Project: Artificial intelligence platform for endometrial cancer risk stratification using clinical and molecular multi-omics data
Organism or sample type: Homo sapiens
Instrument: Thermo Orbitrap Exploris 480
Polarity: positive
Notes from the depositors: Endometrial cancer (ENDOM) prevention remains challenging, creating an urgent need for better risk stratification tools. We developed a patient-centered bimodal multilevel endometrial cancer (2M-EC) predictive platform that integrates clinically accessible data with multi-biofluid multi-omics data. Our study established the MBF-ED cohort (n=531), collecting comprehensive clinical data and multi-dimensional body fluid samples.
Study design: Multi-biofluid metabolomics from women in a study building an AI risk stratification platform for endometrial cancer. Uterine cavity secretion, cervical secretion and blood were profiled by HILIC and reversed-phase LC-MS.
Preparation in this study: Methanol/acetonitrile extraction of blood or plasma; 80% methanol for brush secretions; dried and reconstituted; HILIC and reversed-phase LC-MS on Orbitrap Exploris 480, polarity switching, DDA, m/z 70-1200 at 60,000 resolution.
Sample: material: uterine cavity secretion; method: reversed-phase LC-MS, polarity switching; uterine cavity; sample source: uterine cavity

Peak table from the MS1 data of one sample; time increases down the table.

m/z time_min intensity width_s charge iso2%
88.116 10.62 1.0e6 20 - -
74.097 10.63 2.5e6 91 - -
132.133 10.65 2.4e6 9 - -
782.475 10.65 1.9e6 11 - -
782.494 10.65 1.4e6 9 - -
130.159 10.66 1.9e6 38 - -
102.123 10.67 3.0e6 5 - -
104.135 10.67 1.4e6 23 - -
623.504 10.67 1.1e6 5 - -
766.575 10.69 2.3e6 7 1 -
142.159 10.70 1.3e7 28 1 -
75.055 10.70 5.3e6 16 - -
98.097 10.70 1.9e6 15 - -
89.116 10.71 9.6e6 11 - -
116.143 10.71 4.3e6 46 - -
114.128 10.71 4.2e6 16 1 -
87.100 10.71 3.4e6 18 - -
144.138 10.71 3.0e6 23 - -
103.125 10.71 2.8e6 23 - -
742.538 10.71 2.6e6 7 1 -
601.519 10.71 1.7e6 6 - -
73.084 10.71 1.4e6 11 - -
87.092 10.71 1.3e6 10 - -
126.128 10.71 1.1e6 10 - -
289.285 10.71 1.0e6 11 - -
100.112 10.72 1.4e7 13 1 -
840.622 10.72 7.3e6 12 1 18
74.097 10.72 4.3e6 7 - -
772.621 10.72 2.7e6 7 1 -
277.285 10.72 2.3e6 9 - -
117.102 10.73 1.9e6 11 - -
867.640 10.73 1.1e6 8 - -
263.270 10.74 1.4e7 10 1 -
804.551 10.74 6.3e6 10 1 -
101.120 10.74 4.4e6 16 - -
115.136 10.74 1.5e6 24 - -
716.519 10.74 1.4e6 3 - -
275.270 10.74 1.3e6 8 - -
133.145 10.74 1.2e6 6 - -
119.129 10.74 1.0e6 15 - -
75.055 10.75 6.4e6 9 - -
117.139 10.75 3.9e6 11 - -
830.566 10.75 2.1e6 9 1 -
764.520 10.75 9.6e5 6 - -
131.154 10.75 9.3e5 15 - -
119.120 10.76 1.5e6 13 - -
102.091 10.77 1.0e7 10 - -
526.314 10.77 2.9e6 5 1 -
322.077 10.77 2.1e6 3 - -
135.084 10.77 2.0e6 7 - -
713.553 10.77 1.7e6 5 - -
669.526 10.77 1.5e6 4 - -
81.070 10.77 9.0e5 18 - -
98.984 10.77 9.0e5 7 - -
623.190 10.77 8.9e5 3 - -
585.477 10.78 1.1e7 6 - -
344.059 10.78 4.2e6 5 - -
221.223 10.78 3.3e6 7 - -
341.305 10.78 1.9e6 7 - -
405.010 10.78 1.9e6 5 - -
426.992 10.80 1.4e6 5 - -
83.086 10.80 8.0e5 13 - -
524.371 10.81 9.7e6 6 1 -
529.985 10.81 4.1e6 6 - -
603.024 10.81 2.7e6 5 - -
718.559 10.81 2.7e6 5 - -
625.006 10.81 2.6e6 4 - -
548.296 10.81 2.3e6 6 - -
655.499 10.81 1.6e6 5 - -
107.967 10.81 1.4e6 4 - -
366.041 10.81 1.3e6 7 - -
646.988 10.81 1.2e6 5 - -
466.329 10.81 9.0e5 5 - -
508.003 10.82 5.1e6 7 1 -
482.324 10.82 2.5e6 5 - -
551.967 10.82 2.1e6 6 - -
388.023 10.82 1.2e6 3 - -
496.421 10.83 1.2e7 6 1 -
501.376 10.83 6.4e6 4 1 -
892.657 10.83 5.8e6 4 1 18
633.455 10.83 5.7e6 5 1 -
452.395 10.83 5.7e6 6 1 -
589.429 10.83 5.6e6 5 1 -
435.368 10.83 4.1e6 5 1 -
765.533 10.83 3.7e6 4 1 -
391.342 10.83 3.3e6 5 - -
479.394 10.83 3.1e6 5 - -
413.324 10.83 2.5e6 5 1 -
853.585 10.83 2.0e6 4 - -
546.353 10.83 2.0e6 4 - -
780.553 10.83 1.5e6 14 - -
408.368 10.83 1.3e6 7 - -
573.949 10.83 1.3e6 5 - -
283.175 10.83 1.2e6 9 - -
504.306 10.83 1.2e6 5 - -
597.469 10.83 1.0e6 5 - -
339.289 10.83 8.6e5 7 - -
142.938 10.83 8.1e5 5 - -
693.477 10.84 1.3e7 4 1 11
407.337 10.84 1.2e7 4 1 -
737.503 10.84 1.1e7 4 1 15
496.340 10.84 1.1e7 4 1 -
495.389 10.84 1.0e7 4 1 -
363.311 10.84 1.0e7 4 1 -
848.630 10.84 9.3e6 4 1 14
385.292 10.84 9.2e6 4 1 -
539.415 10.84 8.5e6 4 1 -
781.529 10.84 8.1e6 3 1 -
758.569 10.84 5.9e6 3 1 -
583.442 10.84 5.5e6 4 1 -
627.467 10.84 5.5e6 4 1 -
677.481 10.84 5.1e6 4 1 -
721.507 10.84 4.8e6 4 1 -
545.402 10.84 4.8e6 5 1 -
457.350 10.84 4.3e6 5 1 -
380.337 10.84 4.0e6 4 - -
71.611 10.84 3.8e6 4 - -
164.921 10.84 3.7e6 6 - -
282.279 10.84 3.7e6 3 - -
671.494 10.84 3.7e6 4 - -
936.683 10.84 3.5e6 5 1 -
477.360 10.84 3.4e6 4 2 -
76.503 10.84 3.4e6 3 - -
518.322 10.84 3.2e6 3 1 -
521.385 10.84 3.2e6 4 2 -
522.356 10.84 2.9e6 4 - -
499.372 10.84 2.6e6 4 2 -
543.399 10.84 2.6e6 3 2 -
455.347 10.84 2.2e6 5 2 -
565.411 10.84 2.1e6 3 2 -
980.710 10.84 2.1e6 3 1 -
428.037 10.84 2.0e6 11 - -
520.338 10.84 1.8e6 5 - -
913.609 10.84 1.7e6 3 - -
699.523 10.84 1.6e6 3 - -
489.319 10.84 1.6e6 5 - -
685.521 10.84 1.6e6 3 - -
641.494 10.84 1.6e6 4 - -
327.253 10.84 1.5e6 4 - -
446.832 10.84 1.5e6 5 - -
544.339 10.84 1.4e6 5 - -
957.632 10.84 1.4e6 3 - -
468.845 10.84 1.4e6 3 - -
71.722 10.84 1.2e6 3 - -
369.298 10.84 1.2e6 5 - -
81.506 10.84 1.2e6 3 - -
355.284 10.84 1.2e6 5 - -
587.424 10.84 1.2e6 4 - -
578.375 10.84 1.1e6 5 - -
817.600 10.84 1.1e6 3 - -
239.149 10.84 1.0e6 11 - -
74.726 10.84 9.7e5 5 - -
564.359 10.84 9.6e5 5 - -
424.818 10.84 9.4e5 5 - -
347.316 10.84 9.2e5 3 - -
195.123 10.84 9.1e5 12 - -
516.426 10.84 9.1e5 6 - -
246.924 10.84 8.2e5 3 - -
485.356 10.85 1.3e7 3 2 -
451.363 10.85 1.2e7 4 1 -
441.330 10.85 1.1e7 3 2 -
507.369 10.85 1.1e7 3 2 -
952.678 10.85 8.1e6 3 1 16
529.382 10.85 7.5e6 3 2 -
410.803 10.85 6.3e6 3 2 -
551.395 10.85 6.2e6 3 2 -
825.555 10.85 5.8e6 3 1 -
665.423 10.85 5.8e6 5 1 -
419.317 10.85 5.7e6 3 2 -
709.449 10.85 5.6e6 5 1 -
621.397 10.85 5.5e6 5 1 -
432.817 10.85 5.5e6 3 - -
573.408 10.85 5.2e6 3 2 -
454.829 10.85 4.6e6 3 2 -
753.475 10.85 4.3e6 5 1 -
84.081 10.85 4.2e6 11 - -
869.581 10.85 4.0e6 3 1 -
996.704 10.85 3.8e6 3 1 -
341.266 10.85 3.8e6 5 - -
797.502 10.85 3.6e6 5 1 -
533.345 10.85 3.5e6 7 1 -
715.520 10.85 3.4e6 3 - -
319.284 10.85 3.3e6 5 - -
81.395 10.85 3.2e6 3 - -
595.925 10.85 3.0e6 3 - -
617.435 10.85 3.0e6 3 - -
498.856 10.85 3.0e6 3 - -
433.334 10.85 2.8e6 3 - -
86.286 10.85 2.5e6 3 - -
595.422 10.85 2.4e6 3 - -
1040.730 10.85 2.3e6 3 1 -
729.547 10.85 2.2e6 4 - -
841.528 10.85 2.0e6 5 1 -
885.554 10.85 2.0e6 3 - -
487.834 10.85 1.7e6 3 - -
91.178 10.85 1.5e6 3 - -
76.614 10.85 1.5e6 3 - -
773.574 10.85 1.5e6 3 - -
608.385 10.85 1.4e6 3 - -
652.413 10.85 1.4e6 3 - -
